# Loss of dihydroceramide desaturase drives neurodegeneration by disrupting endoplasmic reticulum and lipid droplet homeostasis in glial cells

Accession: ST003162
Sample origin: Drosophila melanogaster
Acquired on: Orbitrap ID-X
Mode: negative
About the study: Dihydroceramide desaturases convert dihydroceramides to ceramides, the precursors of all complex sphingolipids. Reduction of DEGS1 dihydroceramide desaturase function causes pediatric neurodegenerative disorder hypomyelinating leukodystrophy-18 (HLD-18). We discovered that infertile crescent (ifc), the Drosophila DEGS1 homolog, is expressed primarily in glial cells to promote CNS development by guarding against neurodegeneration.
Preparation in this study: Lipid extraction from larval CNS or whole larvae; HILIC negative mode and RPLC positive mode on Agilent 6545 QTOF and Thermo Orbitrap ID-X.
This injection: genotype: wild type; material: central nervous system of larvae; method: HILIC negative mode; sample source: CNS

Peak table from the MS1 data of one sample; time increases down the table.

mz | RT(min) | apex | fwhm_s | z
438.849 | 12.67 | 3.3e3 | 25 | -
283.259 | 12.67 | 3.2e3 | 13 | -
144.057 | 12.67 | 3.0e3 | 27 | -
108.020 | 12.67 | 3.0e3 | 12 | -
135.056 | 12.67 | 2.2e3 | 13 | -
162.067 | 12.67 | 1.9e3 | 33 | -
86.025 | 12.70 | 3.1e3 | 15 | -
548.867 | 12.70 | 2.6e3 | 15 | -
187.098 | 12.70 | 2.1e3 | 83 | -
191.020 | 12.70 | 2.0e3 | 15 | -
131.036 | 12.70 | 2.0e3 | 13 | -
184.052 | 12.70 | 1.9e3 | 77 | -
74.025 | 12.73 | 2.5e4 | 81 | -
93.019 | 12.73 | 5.5e3 | 17 | -
96.009 | 12.73 | 4.3e3 | 35 | -
592.831 | 12.73 | 2.4e3 | 17 | -
158.950 | 12.73 | 1.9e3 | 42 | -
75.009 | 12.76 | 4.3e3 | 38 | -
106.041 | 12.76 | 4.0e3 | 19 | -
148.052 | 12.76 | 3.5e3 | 31 | -
96.960 | 12.76 | 3.3e3 | 21 | -
175.960 | 12.76 | 3.1e3 | 35 | -
105.046 | 12.76 | 2.9e3 | 27 | -
115.040 | 12.76 | 2.7e3 | 27 | -
157.949 | 12.76 | 2.7e3 | 64 | -
127.015 | 12.76 | 2.6e3 | 19 | -
155.046 | 12.76 | 2.6e3 | 19 | -
88.988 | 12.76 | 2.4e3 | 21 | -
115.051 | 12.76 | 2.4e3 | 29 | -
164.072 | 12.80 | 3.7e3 | 42 | -
85.029 | 12.80 | 2.9e3 | 35 | -
98.967 | 12.80 | 2.7e3 | 15 | -
123.020 | 12.80 | 2.0e3 | 25 | -
110.036 | 12.80 | 1.8e3 | 15 | -
171.103 | 12.83 | 3.4e3 | 29 | -
129.019 | 12.83 | 2.8e3 | 21 | -
93.035 | 12.83 | 2.7e3 | 40 | -
94.980 | 12.86 | 2.4e4 | 12 | -
99.019 | 12.86 | 8.4e3 | 12 | -
97.040 | 12.86 | 6.1e3 | 17 | -
125.900 | 12.86 | 5.2e3 | 12 | -
142.051 | 12.86 | 5.2e3 | 27 | -
87.045 | 12.86 | 3.1e3 | 27 | -
132.057 | 12.86 | 2.6e3 | 15 | -
255.229 | 12.89 | 7.9e3 | 17 | -
114.936 | 12.89 | 5.6e3 | 15 | -
159.031 | 12.89 | 4.6e3 | 39 | -
111.056 | 12.89 | 3.6e3 | 39 | -
108.020 | 12.89 | 3.4e3 | 37 | -
116.959 | 12.89 | 3.2e3 | 15 | -
120.057 | 12.89 | 3.1e3 | 42 | -
592.832 | 12.89 | 2.9e3 | 74 | -
88.988 | 12.89 | 2.9e3 | 10 | -
136.040 | 12.89 | 2.8e3 | 15 | -
194.869 | 12.89 | 2.7e3 | 63 | -
283.259 | 12.89 | 2.6e3 | 23 | -
86.025 | 12.89 | 2.6e3 | 8 | -
160.949 | 12.89 | 2.6e3 | 35 | -
438.849 | 12.89 | 2.4e3 | 25 | -
108.045 | 12.89 | 2.4e3 | 17 | -
127.897 | 12.89 | 2.1e3 | 17 | -
276.911 | 12.89 | 1.9e3 | 56 | -
150.989 | 12.89 | 1.9e3 | 44 | -
122.036 | 12.89 | 1.8e3 | 10 | -
98.025 | 12.92 | 2.3e4 | 27 | -
94.993 | 12.92 | 8.2e3 | 15 | -
98.024 | 12.92 | 4.7e3 | 54 | -
100.040 | 12.92 | 3.5e3 | 27 | -
141.030 | 12.92 | 3.2e3 | 21 | -
146.036 | 12.92 | 2.3e3 | 27 | -
112.052 | 12.96 | 7.0e3 | 52 | -
130.051 | 12.96 | 3.7e3 | 8 | -
139.051 | 12.96 | 2.5e3 | 29 | -
165.030 | 12.96 | 2.4e3 | 48 | -
150.056 | 12.96 | 2.0e3 | 39 | -
146.024 | 12.96 | 1.9e3 | 10 | -
160.025 | 12.96 | 1.9e3 | 42 | -
117.046 | 12.96 | 1.9e3 | 44 | -
94.980 | 12.99 | 2.5e4 | 27 | -
125.900 | 12.99 | 5.1e3 | 10 | -
136.051 | 12.99 | 4.4e3 | 110 | -
96.960 | 12.99 | 4.2e3 | 17 | -
117.019 | 12.99 | 4.1e3 | 17 | -
175.960 | 12.99 | 3.1e3 | 19 | -
107.050 | 12.99 | 2.4e3 | 25 | -
158.950 | 12.99 | 2.1e3 | 15 | -
143.108 | 12.99 | 2.0e3 | 17 | -
162.960 | 12.99 | 1.8e3 | 15 | -
113.036 | 13.02 | 1.9e4 | 37 | -
124.040 | 13.02 | 4.8e3 | 27 | -
118.041 | 13.02 | 4.1e3 | 33 | -
176.961 | 13.02 | 4.1e3 | 52 | -
164.072 | 13.02 | 3.8e3 | 23 | -
96.977 | 13.02 | 3.6e3 | 31 | -
129.056 | 13.02 | 3.6e3 | 37 | -
112.040 | 13.02 | 3.3e3 | 25 | -
127.051 | 13.02 | 2.9e3 | 13 | -
76.970 | 13.02 | 2.9e3 | 17 | -
98.967 | 13.02 | 2.7e3 | 8 | -
162.031 | 13.02 | 2.7e3 | 21 | -
155.046 | 13.02 | 2.6e3 | 13 | -
108.045 | 13.02 | 2.2e3 | 8 | -
614.814 | 13.02 | 2.2e3 | 33 | -
148.061 | 13.02 | 1.9e3 | 35 | -
129.038 | 13.02 | 1.8e3 | 27 | -
156.057 | 13.02 | 1.8e3 | 46 | -
138.935 | 13.02 | 1.8e3 | 52 | -
137.035 | 13.05 | 4.1e3 | 29 | -
102.056 | 13.05 | 4.0e3 | 46 | -
154.026 | 13.05 | 3.3e3 | 44 | -
101.061 | 13.05 | 2.1e3 | 46 | -
115.051 | 13.05 | 2.1e3 | 17 | -
135.056 | 13.05 | 1.9e3 | 35 | -
100.986 | 13.09 | 2.5e4 | 12 | -
93.000 | 13.09 | 7.7e3 | 10 | 1
132.020 | 13.09 | 6.4e3 | 114 | -
78.958 | 13.09 | 4.8e3 | 12 | -
102.020 | 13.09 | 4.4e3 | 23 | -
194.906 | 13.09 | 4.3e3 | 15 | -
106.041 | 13.09 | 4.2e3 | 12 | -
127.897 | 13.09 | 2.3e3 | 29 | -
117.928 | 13.09 | 2.0e3 | 21 | -
107.025 | 13.12 | 4.8e3 | 69 | -
113.024 | 13.12 | 2.0e3 | 46 | -
98.025 | 13.15 | 2.2e4 | 8 | -
142.051 | 13.15 | 5.8e3 | 15 | -
115.040 | 13.15 | 3.0e3 | 14 | -
162.031 | 13.15 | 2.3e3 | 10 | -
68.014 | 13.18 | 1.7e4 | 39 | -
157.052 | 13.18 | 1.2e4 | 19 | 1
138.031 | 13.18 | 6.0e3 | 42 | -
125.036 | 13.18 | 4.1e3 | 23 | -
136.040 | 13.18 | 2.8e3 | 10 | -
146.036 | 13.18 | 2.5e3 | 44 | -
394.873 | 13.18 | 2.3e3 | 40 | -
156.041 | 13.18 | 1.9e3 | 27 | -
173.495 | 13.21 | 4.5e3 | 15 | -
78.959 | 13.21 | 4.5e3 | 33 | -
76.970 | 13.21 | 3.7e3 | 10 | -
94.030 | 13.21 | 2.9e3 | 27 | -
85.029 | 13.21 | 2.7e3 | 12 | -
139.051 | 13.21 | 2.4e3 | 19 | -
96.045 | 13.21 | 1.8e3 | 12 | -
74.025 | 13.25 | 2.4e4 | 15 | -
98.025 | 13.25 | 2.2e4 | 10 | -
93.000 | 13.25 | 7.9e3 | 12 | -
74.994 | 13.25 | 5.7e3 | 48 | -
93.019 | 13.25 | 5.6e3 | 35 | -
102.056 | 13.25 | 4.3e3 | 64 | -
137.035 | 13.25 | 4.1e3 | 23 | -
112.040 | 13.25 | 2.8e3 | 10 | -
196.867 | 13.25 | 2.3e3 | 37 | -
153.030 | 13.25 | 2.3e3 | 48 | -
122.036 | 13.25 | 2.2e3 | 25 | -
127.015 | 13.25 | 2.0e3 | 17 | -
117.046 | 13.25 | 2.0e3 | 23 | -
131.036 | 13.25 | 1.8e3 | 19 | -
112.052 | 13.28 | 6.0e3 | 21 | -
176.961 | 13.28 | 3.8e3 | 29 | -
98.967 | 13.28 | 3.3e3 | 21 | -
87.045 | 13.28 | 3.1e3 | 19 | -
94.001 | 13.28 | 1.9e3 | 12 | -
116.927 | 13.31 | 1.4e4 | 10 | -
194.906 | 13.31 | 9.6e3 | 8 | -
99.926 | 13.31 | 5.0e3 | 8 | -
118.041 | 13.31 | 3.5e3 | 29 | -
171.102 | 13.31 | 3.1e3 | 15 | -
114.934 | 13.31 | 3.1e3 | 8 | -
172.958 | 13.31 | 1.9e3 | 46 | -
91.030 | 13.34 | 2.1e4 | 25 | -
83.024 | 13.34 | 6.5e3 | 17 | -
112.004 | 13.34 | 4.5e3 | 14 | -
85.029 | 13.34 | 3.0e3 | 10 | -
115.051 | 13.34 | 2.5e3 | 14 | -
107.050 | 13.34 | 2.3e3 | 8 | -
205.832 | 13.34 | 1.8e3 | 43 | -
114.936 | 13.38 | 6.2e3 | 37 | -
166.957 | 13.38 | 3.9e3 | 10 | -
76.970 | 13.38 | 3.7e3 | 23 | -
100.040 | 13.38 | 3.7e3 | 10 | -
129.056 | 13.38 | 3.5e3 | 27 | -
115.040 | 13.38 | 3.0e3 | 25 | -
132.057 | 13.38 | 2.4e3 | 25 | -
548.867 | 13.41 | 4.0e3 | 48 | -
123.056 | 13.41 | 3.0e3 | 29 | -
105.046 | 13.41 | 3.0e3 | 37 | -
144.020 | 13.41 | 2.9e3 | 68 | -
103.015 | 13.41 | 2.9e3 | 31 | -
194.869 | 13.41 | 2.7e3 | 25 | -
327.840 | 13.41 | 2.5e3 | 64 | -
93.034 | 13.41 | 2.4e3 | 21 | -
144.066 | 13.41 | 1.9e3 | 43 | -
93.019 | 13.44 | 5.8e3 | 33 | -
142.051 | 13.44 | 5.4e3 | 12 | -
78.959 | 13.44 | 4.0e3 | 10 | -
110.025 | 13.44 | 3.4e3 | 19 | -
120.057 | 13.44 | 2.9e3 | 25 | -
127.015 | 13.44 | 2.4e3 | 15 | -
146.025 | 13.44 | 2.0e3 | 17 | -
98.025 | 13.47 | 2.2e4 | 10 | -
